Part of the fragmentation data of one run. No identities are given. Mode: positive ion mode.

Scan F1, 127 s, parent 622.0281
m/z,intensidade
227.0079,8
315.0505,10
340.9276,7
340.9905,10
341.2267,6
350.8644,16
353.9608,5
368.8633,6
368.9076,12
389.2696,5
411.7998,6
427.1344,6
443.0211,7
457.9984,7
465.4617,5
478.9843,8
522.9634,7
539.6796,10
540.0085,26
558.0348,8
602.0154,7
622.0312,100

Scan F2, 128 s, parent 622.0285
m/z,intensidade
207.0539,5
220.0607,8
292.9137,6
327.9612,8
346.9299,8
352.9131,9
393.9712,14
404.1844,6
413.2761,5
417.8682,7
424.7906,7
428.1858,8
477.0121,6
477.9902,9
479.3442,9
500.9942,6
511.8887,7
540.0269,10
549.9385,9
553.8796,5
586.9238,6
622.0329,100

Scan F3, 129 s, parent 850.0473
m/z,intensidade
209.1067,5
460.0624,6
466.7846,5
479.8386,7
499.9376,9
515.8642,9
549.7878,7
562.9579,8
586.9703,5
600.2893,10
606.0797,10
647.8369,8
676.9323,8
679.1075,6
695.9869,5
795.2310,4
801.2972,6
807.9987,100
808.0986,5
809.0164,30
810.0035,5
829.5878,4

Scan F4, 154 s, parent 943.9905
m/z,intensidade
237.1183,22
247.1339,13
474.7220,10
475.9657,17
480.4997,19
503.5130,21
589.8160,11
597.7300,9
600.9728,16
602.8074,11
674.8932,17
675.1168,10
704.6025,11
736.3471,7
739.1777,14
748.3573,10
765.1406,10
765.3949,22
786.7966,13
791.0253,13
792.9131,13
944.0004,100

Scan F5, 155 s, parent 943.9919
m/z,intensidade
301.0728,18
356.8883,10
478.9945,6
487.1170,7
522.7741,5
529.4578,8
533.8958,11
545.2537,7
563.1959,7
590.8939,10
604.4314,9
624.8479,7
691.0460,7
695.9276,8
708.8525,7
727.7424,7
746.9948,9
758.0050,6
779.0511,7
809.6877,9
941.3344,9
943.9915,100

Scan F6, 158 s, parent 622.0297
m/z,intensidade
252.1300,13
301.0670,10
335.0291,15
373.0628,10
390.8608,9
410.1402,17
426.2026,9
448.9750,16
453.9528,9
456.0317,13
457.9723,10
467.7271,12
477.0379,13
477.9946,19
501.0046,20
508.0487,10
511.1509,10
519.9746,11
534.0359,12
540.0002,30
564.9235,9
622.0276,100

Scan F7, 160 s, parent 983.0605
m/z,intensidade
173.0905,15
239.0902,13
400.9188,5
433.9539,10
498.8562,6
504.9787,9
596.9725,7
598.7290,6
600.4375,8
624.9875,5
667.8189,6
688.8521,10
719.7408,6
724.1958,8
731.0640,9
760.7322,7
768.7212,5
770.3966,10
825.0184,7
846.3645,7
922.0056,100
923.0272,12

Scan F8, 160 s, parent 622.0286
m/z,intensidade
228.9686,13
267.0570,8
269.1484,7
349.0403,9
371.0860,8
374.0731,9
394.8350,10
402.8711,9
420.9338,12
431.8980,6
444.0305,11
451.0898,6
454.8555,9
455.9872,22
477.9802,9
490.0338,11
493.0003,10
502.9926,6
539.9988,16
575.0480,7
601.3036,9
622.0297,100

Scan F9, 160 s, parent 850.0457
m/z,intensidade
265.2174,13
357.2036,8
502.8425,4
503.9209,6
512.1510,5
553.7719,9
569.1102,7
570.6873,7
577.9435,5
592.8707,7
607.7521,7
621.0056,8
642.5534,5
650.2662,7
658.8735,5
692.0757,4
722.1101,7
726.5675,7
803.3951,6
807.9952,100
809.0079,15
827.8976,6

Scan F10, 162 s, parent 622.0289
m/z,intensidade
230.1043,9
291.9382,15
307.9986,8
308.0565,9
316.9626,9
326.9779,7
358.9244,7
359.2327,10
361.1818,8
366.1467,16
396.0323,8
400.0873,13
403.8792,7
415.9854,8
453.4078,7
478.1393,7
493.9546,13
508.0619,17
540.0165,21
541.0091,8
585.4038,14
622.0281,100

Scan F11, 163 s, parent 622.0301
m/z,intensidade
211.0988,9
227.9870,16
255.1293,17
317.9500,8
319.1744,10
326.9960,9
331.9875,7
334.8442,6
362.8843,6
367.4033,18
386.0382,13
394.8791,12
397.9580,9
412.9807,12
444.0020,15
471.0640,9
488.0953,11
491.4524,16
540.0030,16
541.0056,11
553.0566,7
622.0285,100

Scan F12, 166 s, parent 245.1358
m/z,intensidade
228.1217,18
245.1388,100

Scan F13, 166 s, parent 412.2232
m/z,intensidade
249.9915,10
252.8846,9
267.0988,8
292.9230,4
294.0243,8
303.2515,5
325.2756,9
329.9279,6
339.2135,5
342.2498,5
353.2002,5
354.1774,3
384.2228,23
410.2003,6
412.2207,100

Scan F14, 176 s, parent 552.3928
m/z,intensidade
174.1414,16
199.1499,12
200.1599,9
246.8537,8
261.0953,8
291.1374,13
315.3817,18
321.2038,8
324.9910,18
353.1741,11
355.0411,12
361.0162,12
362.8956,8
379.1598,9
408.1875,10
410.7344,14
415.0011,10
428.1756,14
459.3559,100
460.3639,14
460.4078,12
461.3749,15

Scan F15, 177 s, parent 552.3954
m/z,intensidade
225.0903,11
231.9328,17
239.0943,7
268.9471,13
319.1050,8
335.8651,7
339.0446,15
339.1392,9
387.4183,9
389.9496,10
396.8723,8
408.9640,7
410.0590,7
433.7952,9
451.0192,9
459.3555,100
460.3637,36
472.8944,8
475.9372,8
479.0279,6
491.0642,8
515.2076,6

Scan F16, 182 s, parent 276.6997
m/z,intensidade
178.0811,78
188.1389,86
189.1683,57
190.1230,65
191.0757,65
194.9732,64
204.0459,65
212.0368,66
212.9777,96
217.1106,100
218.1939,65
235.1657,59
242.9257,58
242.9459,50
247.0849,59
253.0033,52
256.8709,59
257.0099,26
260.2413,93

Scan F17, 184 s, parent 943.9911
m/z,intensidade
207.0238,14
218.0880,9
296.1390,9
399.2083,8
439.2594,6
461.1133,7
518.9520,9
546.7799,10
584.8820,7
586.5745,7
597.0577,9
617.6516,7
638.6597,8
641.0098,6
671.4550,8
690.2066,7
692.9810,8
730.8898,8
730.9457,11
870.3517,8
902.0198,7
943.9911,100

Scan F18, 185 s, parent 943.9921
m/z,intensidade
340.9017,8
397.9191,8
514.8295,6
534.8476,7
538.9094,6
597.8993,7
636.9728,7
639.8933,6
652.9189,6
655.9838,8
656.0144,10
670.9697,9
694.9902,7
705.4299,8
720.8027,6
748.0059,7
752.2740,10
757.7195,8
758.1050,12
765.8721,7
766.8003,9
944.0002,100

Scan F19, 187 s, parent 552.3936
m/z,intensidade
180.0599,7
199.1469,11
214.0670,7
281.9905,5
293.1574,5
304.1218,5
304.9442,7
328.1508,4
331.8541,5
349.1372,8
360.8768,5
375.0497,7
382.8658,8
384.1382,6
389.4409,6
401.2147,5
453.0802,7
456.2314,5
459.3579,100
460.3261,7
460.3680,40
502.2240,5

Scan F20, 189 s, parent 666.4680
m/z,intensidade
182.0032,8
286.1461,9
302.1582,10
302.2467,59
303.1633,27
303.3284,8
317.9354,12
320.1838,17
347.3037,100
348.3049,12
349.3112,8
353.2075,9
384.9370,9
385.2420,9
451.9702,9
470.4985,9
477.0570,10
480.7891,12
496.9111,9
530.9875,7
534.8820,10
616.8514,8

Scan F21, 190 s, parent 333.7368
m/z,intensidade
170.1233,11
196.0937,13
199.1144,12
199.1536,10
217.1564,10
230.9311,10
232.2099,9
242.1384,9
256.1566,22
258.1563,14
274.1653,33
275.1663,30
284.1455,20
285.2398,9
301.0086,11
302.1568,100
302.2425,14
303.1613,14
303.2524,8
304.2563,8
305.1418,14
331.2303,9

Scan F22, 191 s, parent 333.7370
m/z,intensidade
170.1180,19
184.1359,7
205.0003,10
209.9642,8
235.9874,7
250.2117,7
256.1515,27
266.1339,7
272.8969,10
274.1644,25
277.1371,7
284.1517,57
284.2508,9
285.1476,12
302.1619,100
302.2537,28
303.1628,28
303.2522,15
305.2599,12
324.7384,23
331.0190,8
332.2099,7

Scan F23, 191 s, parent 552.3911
m/z,intensidade
203.1781,5
217.1579,8
219.1649,6
250.2125,6
275.0645,5
278.9453,7
280.9026,7
282.8774,6
320.0857,10
341.1679,5
342.8259,9
359.1269,10
370.0692,5
376.9254,9
384.0869,6
391.0963,6
401.9382,5
420.0806,6
422.9493,6
459.3582,100
460.3635,32
461.3643,11

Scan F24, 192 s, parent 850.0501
m/z,intensidade
339.1320,7
406.9982,9
408.9212,8
422.8217,10
429.0818,10
488.8637,8
496.0494,9
504.4193,8
524.8958,8
541.7784,9
590.8015,9
590.8967,7
643.7383,9
656.8127,9
681.2020,8
687.2535,8
696.0385,8
731.2825,11
734.7841,9
743.7538,10
807.9984,100
808.9870,13

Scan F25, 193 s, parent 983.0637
m/z,intensidade
371.0749,12
381.3672,12
534.5706,14
535.9324,8
584.8491,11
606.1096,10
646.8666,9
728.3199,16
760.4472,11
795.2745,14
806.9889,12
852.8348,12
856.0300,12
860.1323,9
862.8210,9
883.3545,23
922.0142,100
922.1467,11
923.0037,22
923.5527,9
950.0831,12
981.0158,8

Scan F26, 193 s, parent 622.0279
m/z,intensidade
269.9384,10
281.0639,11
298.0435,7
299.0276,7
332.9636,8
337.1110,9
372.9630,11
383.1695,8
393.1928,9
413.9768,10
415.9716,10
424.4641,11
432.9201,9
435.9186,8
439.0117,7
439.8154,9
455.9789,10
475.9930,7
496.0076,9
540.0111,24
619.2624,9
622.0229,100

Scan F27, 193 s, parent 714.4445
m/z,intensidade
302.2582,6
320.2526,11
337.0031,6
338.1194,4
348.3050,4
353.9055,5
386.8958,5
418.1764,5
435.9053,4
443.2171,5
496.9122,4
502.8141,5
544.5663,5
559.8688,4
588.8187,4
595.8375,4
621.4074,100
622.4085,36
623.4153,5
628.6497,4
659.3240,5
693.0034,5

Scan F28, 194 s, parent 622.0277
m/z,intensidade
228.0834,7
263.0293,6
287.9473,7
300.1880,6
312.0091,7
317.9704,6
333.9587,6
343.0371,6
348.0485,7
390.8776,7
414.0001,11
423.6786,10
434.9423,7
445.0093,8
445.0448,6
451.8476,6
479.0030,7
498.5069,7
540.0061,6
545.0381,9
619.2656,7
622.0281,100

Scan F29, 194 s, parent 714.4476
m/z,intensidade
225.1061,5
275.1683,5
280.1867,5
302.1658,11
320.1654,4
332.9615,5
346.9683,5
348.3105,5
379.9521,5
387.9830,4
397.2437,7
431.9977,5
434.8331,5
476.9033,5
531.3741,6
536.0356,4
584.9952,4
621.4083,100
622.4117,31
623.4101,9
661.1365,6
714.4448,8

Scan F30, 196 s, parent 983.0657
m/z,intensidade
401.0167,17
405.9656,16
485.7874,9
512.7425,9
557.1299,10
594.7598,9
608.9152,15
632.9298,9
677.8630,9
708.8868,9
712.1257,9
715.9588,12
722.8257,9
728.2013,13
731.5295,10
748.5889,9
757.9907,13
797.8995,11
826.8062,12
922.0101,100
922.9748,10
923.0232,23

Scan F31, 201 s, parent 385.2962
m/z,intensidade
201.1611,13
202.1767,13
220.1706,28
221.1530,9
233.0696,18
247.1266,21
257.0622,9
279.9782,15
304.2635,39
304.2968,15
305.0825,15
305.2704,37
309.1016,15
318.9136,9
325.1172,11
349.3177,100
350.3202,14
359.0177,10
368.0836,5
383.1543,16

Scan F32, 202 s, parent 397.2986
m/z,intensidade
173.1323,7
188.0638,11
203.1754,9
219.1694,6
243.0509,12
245.1115,5
253.1311,8
256.0598,6
260.0390,7
270.9246,7
279.1730,8
298.0821,7
304.2637,100
305.1083,8
305.2756,15
306.2648,18
310.0583,8
365.0548,7
376.1354,13

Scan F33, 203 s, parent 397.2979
m/z,intensidade
197.0241,8
201.1662,10
219.1827,14
222.9180,6
244.9996,6
254.9462,3
257.0017,9
259.0798,9
304.2618,100
305.2657,24
344.9335,3
360.2591,6
369.0628,5
370.9045,2
379.2111,4

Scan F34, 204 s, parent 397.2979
m/z,intensidade
191.8548,4
192.1815,5
201.1646,12
215.8450,4
219.1698,3
233.0936,2
256.0211,3
262.9452,2
280.8801,3
285.9536,3
286.2631,5
302.2411,4
302.9444,2
304.2623,100
305.2680,12
307.2821,3
361.1833,5
362.9038,3
368.2317,3
377.1852,3
379.0232,3
380.2457,6

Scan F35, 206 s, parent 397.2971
m/z,intensidade
195.1650,4
201.1622,25
206.0545,5
220.1786,4
236.9902,4
240.0106,4
244.1115,4
252.9360,4
267.1602,3
270.9522,3
303.3363,4
304.2628,100
304.9452,3
305.1594,3
305.2676,19
306.2650,6
307.8633,2
320.8620,4
337.2030,4
350.2413,3
350.2666,2
380.2423,9

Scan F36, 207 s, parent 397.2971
m/z,intensidade
176.0893,3
191.1813,5
192.1804,4
192.9071,3
201.1654,19
219.1719,3
219.2009,3
221.0854,5
222.9475,4
231.0884,4
232.8965,4
250.9656,6
252.8875,3
270.9946,3
284.9575,4
292.9580,4
304.2638,100
305.2659,12
364.0747,3
379.0202,3
380.2428,8
381.2465,4

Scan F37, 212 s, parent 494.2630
m/z,intensidade
231.0978,10
261.1571,11
269.0957,9
280.9127,14
293.0606,8
296.9318,7
310.9282,8
329.0014,7
340.1729,3
365.0859,4
367.1157,9
368.1107,8
394.1518,15
407.0231,7
412.2176,41
413.2260,10
436.2350,6
464.2653,8
473.9522,5
494.2681,100

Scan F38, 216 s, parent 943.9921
m/z,intensidade
296.1953,19
337.0986,15
396.7256,11
516.8492,12
535.0244,14
556.8256,19
570.9577,12
582.4835,16
592.7486,16
628.8034,12
659.9384,17
699.9448,14
703.7803,17
730.8164,16
740.9630,11
768.0580,16
804.8510,12
814.3655,12
828.2101,14
843.9645,12
893.4281,12
943.9988,100

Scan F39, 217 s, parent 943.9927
m/z,intensidade
201.1675,22
255.1172,17
314.0169,20
355.2069,10
399.9528,15
483.1708,13
565.6682,14
577.0594,17
580.9527,11
624.9067,14
626.4672,16
653.3517,12
667.8229,19
676.9801,13
692.9716,13
695.6548,11
710.8077,20
730.9342,12
731.8040,14
825.9476,11
844.4734,14
943.9954,100

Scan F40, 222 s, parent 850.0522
m/z,intensidade
304.1411,8
311.2123,8
443.9673,8
502.0119,9
521.8942,12
533.9211,10
540.8685,12
542.7968,9
545.3961,13
592.9106,8
640.9311,12
647.6192,8
647.9719,11
680.1561,9
682.9429,8
742.1982,13
788.4839,9
807.9975,100
808.0582,30
808.9884,10
809.0319,9
809.9893,12

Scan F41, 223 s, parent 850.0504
m/z,intensidade
179.0831,6
250.1487,10
276.9231,8
297.1985,8
306.9375,7
359.9801,9
438.3395,10
467.2519,6
487.0199,13
544.7706,6
546.7273,6
556.7007,7
567.3497,9
589.7790,10
624.5022,7
638.8990,7
645.0170,6
670.8483,6
718.0071,6
740.9595,7
752.7419,10
807.9943,100

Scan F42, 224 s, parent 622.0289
m/z,intensidade
260.0888,8
265.1756,6
312.0468,7
314.2825,7
319.2140,8
333.9901,6
343.0396,12
346.1624,8
351.9588,5
355.0227,6
368.9591,8
424.9958,9
468.0344,5
477.9933,17
478.9962,6
504.0963,8
507.6774,7
540.0075,14
546.2128,5
552.3084,10
558.0152,8
622.0296,100

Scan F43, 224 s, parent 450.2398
m/z,intensidade
235.0272,5
291.0797,4
293.0507,6
305.1558,5
319.1644,5
331.9302,5
342.9568,3
352.1797,7
362.1924,7
379.2241,7
403.2438,4
405.2115,8
422.2393,11
422.2860,6
432.2696,3
440.2519,9
448.1764,6
448.2555,6
450.2375,100

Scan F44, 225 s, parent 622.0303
m/z,intensidade
270.0042,5
282.0162,5
301.9057,7
310.1067,5
335.0780,7
342.1950,9
352.7451,8
371.2239,6
373.9630,6
380.9498,14
384.3566,7
394.9162,8
398.6507,5
410.2039,6
477.9825,6
485.3586,8
494.7426,7
520.8928,8
526.2415,5
531.9781,6
540.0036,7
622.0328,100

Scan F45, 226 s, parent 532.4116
m/z,intensidade
208.0921,13
225.0966,16
247.9318,17
255.0104,23
281.0028,13
286.1240,16
293.9624,20
316.0237,23
328.1502,23
332.8779,13
347.0404,13
347.3040,100
348.3115,23
351.0204,19
357.0228,14
371.1271,14
431.9611,17
471.2025,14
485.1367,17
487.3496,58
488.3572,20
532.4193,62

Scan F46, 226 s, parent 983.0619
m/z,intensidade
216.1262,10
246.9707,7
348.2247,15
402.7861,7
503.1209,7
560.2341,13
637.7797,8
670.9369,10
679.9332,9
712.8000,7
714.1105,10
735.2460,13
735.4325,10
747.8731,9
781.8003,10
874.0244,8
895.8959,8
904.7671,10
922.0096,100
922.9999,26
923.9958,10
980.5566,8

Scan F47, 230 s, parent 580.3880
m/z,intensidade
199.1491,16
256.0737,9
298.8445,11
303.1149,10
318.8979,12
325.0131,10
336.8563,14
353.9933,8
361.0198,9
436.0011,13
436.9824,8
444.7384,9
453.0375,12
482.9387,9
487.3507,100
488.3479,44
490.3599,15
491.0962,13
496.1897,9
504.2554,9
546.4421,8
578.3452,9

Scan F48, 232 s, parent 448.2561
m/z,intensidade
175.1315,6
191.1543,6
238.0024,5
257.0395,6
264.0358,9
265.1166,5
301.1774,5
316.9220,7
319.2077,11
319.9409,6
326.1394,7
330.9544,7
333.0030,4
339.0256,5
360.0163,5
385.2301,6
389.1719,5
404.2464,7
420.2632,5
437.2665,5
446.3027,7
448.2569,100

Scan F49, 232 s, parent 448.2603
m/z,intensidade
191.1528,5
196.9989,3
206.0976,3
224.1073,13
237.0273,3
247.9812,2
253.0781,3
259.0116,3
324.1704,4
338.9685,2
341.1917,3
351.0755,4
354.8936,3
355.1819,2
358.9449,4
388.2219,4
403.2353,3
420.2638,3
430.2419,5
445.2776,3
445.3153,2
448.2584,100

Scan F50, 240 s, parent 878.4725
m/z,intensidade
280.8560,12
332.9361,7
337.1586,7
341.1390,9
385.2206,100
386.2267,36
396.8793,9
420.8496,10
462.8567,9
507.9635,9
545.8513,8
546.4747,13
604.0614,7
610.3712,15
610.9446,8
640.8845,8
671.7939,10
672.7927,7
706.7317,7
737.9164,7
762.8580,7
824.3135,8

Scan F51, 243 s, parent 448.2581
m/z,intensidade
205.1693,40
232.1107,15
234.9927,30
251.0149,16
259.9939,16
261.1125,31
300.1447,12
304.9842,19
310.8994,16
316.0134,22
335.1543,17
352.9138,16
370.8144,14
371.2166,12
387.2440,45
388.2458,13
402.9969,19
405.2564,73
407.2708,12
419.2204,14
439.7728,18
448.2560,100

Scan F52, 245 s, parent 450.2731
m/z,intensidade
205.9471,5
249.0036,5
253.0928,6
255.0962,5
260.1445,4
273.1122,5
274.0795,7
295.1936,4
307.1641,3
312.9868,4
334.9362,5
339.2179,4
355.0534,5
380.0380,4
389.2590,4
403.2368,10
413.1143,5
417.1590,4
422.2825,6
447.3105,5
448.2606,27
450.2722,100

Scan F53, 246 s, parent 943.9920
m/z,intensidade
400.9921,11
417.9059,17
476.7480,10
494.8425,17
538.0948,14
546.8220,13
575.5317,13
576.8455,12
600.2354,13
606.9243,13
625.7640,13
670.7845,10
681.0079,11
696.1049,12
712.7772,20
723.7709,10
728.5006,10
803.0870,12
822.6353,10
886.4139,12
936.9800,11
943.9883,100

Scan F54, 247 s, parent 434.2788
m/z,intensidade
174.1257,4
179.0361,2
210.1270,4
212.0962,2
228.1351,3
240.1470,3
249.0762,3
276.1584,3
305.0291,4
330.9711,3
347.2029,2
359.2088,3
361.2316,2
376.2468,12
377.2411,4
377.2725,3
389.2809,4
406.2798,5
416.2654,3
418.2795,3
432.2732,2
434.2807,100

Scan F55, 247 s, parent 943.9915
m/z,intensidade
185.0868,10
205.0751,12
365.0033,9
430.1121,10
498.8607,8
510.7866,10
520.8218,12
558.9159,12
579.3701,8
588.6677,8
619.0678,7
627.2667,7
629.8504,11
673.8652,11
686.2300,7
730.6715,12
744.7617,12
746.6976,7
771.1012,10
828.8939,8
838.6754,7
943.9922,100

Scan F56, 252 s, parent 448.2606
m/z,intensidade
212.1017,6
229.9495,11
241.8977,11
272.9512,10
284.2105,7
298.8683,7
310.9951,10
321.2007,10
341.2249,7
346.1548,8
356.9741,11
364.9717,9
366.2350,7
376.1605,10
403.2497,6
407.0529,7
417.2172,8
419.2397,33
420.2623,14
425.8825,11
446.2534,11
448.2598,100

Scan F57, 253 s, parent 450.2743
m/z,intensidade
232.8786,10
255.0196,8
260.9544,12
264.7834,7
265.0135,6
277.0720,10
289.1042,12
304.8555,6
319.0857,8
329.9628,9
334.2009,7
352.9676,6
357.0273,8
359.9029,8
389.0539,7
408.2604,8
415.2219,8
419.2289,41
419.2999,10
420.2325,15
447.2403,17
448.2576,100

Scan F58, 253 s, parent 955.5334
m/z,intensidade
280.1583,2
387.9428,2
450.2728,15
451.2833,4
477.2704,2
478.2702,100
478.3519,2
479.2764,26
480.2744,3
482.2069,2
500.2656,2
521.3401,2
575.4999,2
579.6990,2
604.8947,2
630.9238,2
644.2646,3
710.5652,2
819.2194,2
853.7202,2
922.0182,2
923.0450,2

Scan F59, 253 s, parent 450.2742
m/z,intensidade
163.0235,12
176.9004,13
186.9184,15
188.1426,18
221.0742,12
227.0457,16
266.1214,19
293.0663,15
293.9527,15
294.1661,12
302.9410,13
330.0669,13
347.1487,17
387.9382,20
388.2560,12
403.2297,15
419.2338,59
422.0998,15
422.2827,15
447.2504,32
448.2604,92
450.2750,100

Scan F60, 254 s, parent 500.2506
m/z,intensidade
218.1031,15
235.0356,15
237.1494,22
260.9266,9
278.8750,13
287.1160,14
317.1900,19
347.0130,15
366.8403,16
377.8906,8
378.9171,8
393.0035,6
394.0978,11
408.8499,16
419.0178,15
431.2074,17
448.2517,11
453.9470,12
472.2525,24
474.2654,10
480.2483,12
500.2488,100

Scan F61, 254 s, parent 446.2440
m/z,intensidade
236.0484,10
249.0250,11
249.0997,9
256.9447,10
261.1762,6
267.0272,9
279.0513,13
283.0842,7
288.0484,8
293.0320,8
297.0992,10
319.1464,7
326.9889,7
327.0998,14
334.1736,7
338.2488,13
396.0770,7
401.2188,7
411.0662,8
417.2140,15
422.2757,7
446.2446,100

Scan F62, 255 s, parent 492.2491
m/z,intensidade
177.1173,10
190.1268,7
202.1393,6
204.1411,8
244.1015,6
271.1211,6
306.9882,7
346.1420,7
373.1532,6
415.2012,13
417.2154,62
418.2221,13
419.2361,33
433.2104,37
435.2235,100
436.2343,25
448.2659,9
464.2734,9
476.2514,15
477.2615,15
489.3159,6
492.2521,20

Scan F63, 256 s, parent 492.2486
m/z,intensidade
187.1306,5
190.1237,13
191.0909,6
191.1326,7
192.1408,14
205.1496,6
224.9663,5
304.1229,7
415.2062,11
416.2093,11
417.2175,59
418.2162,24
419.2338,24
433.2121,31
434.2112,5
435.2287,100
436.2309,32
448.2543,40
450.2782,6
462.2249,5
476.2508,13
477.2658,6

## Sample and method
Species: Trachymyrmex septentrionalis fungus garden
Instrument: maXis
Study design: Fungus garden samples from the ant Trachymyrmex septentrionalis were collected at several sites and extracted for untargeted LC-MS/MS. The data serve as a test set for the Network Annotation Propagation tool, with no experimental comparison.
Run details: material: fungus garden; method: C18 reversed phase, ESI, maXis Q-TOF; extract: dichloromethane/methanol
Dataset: NSF T septentrionalis Fungus Gardens Extracts 01
Accession: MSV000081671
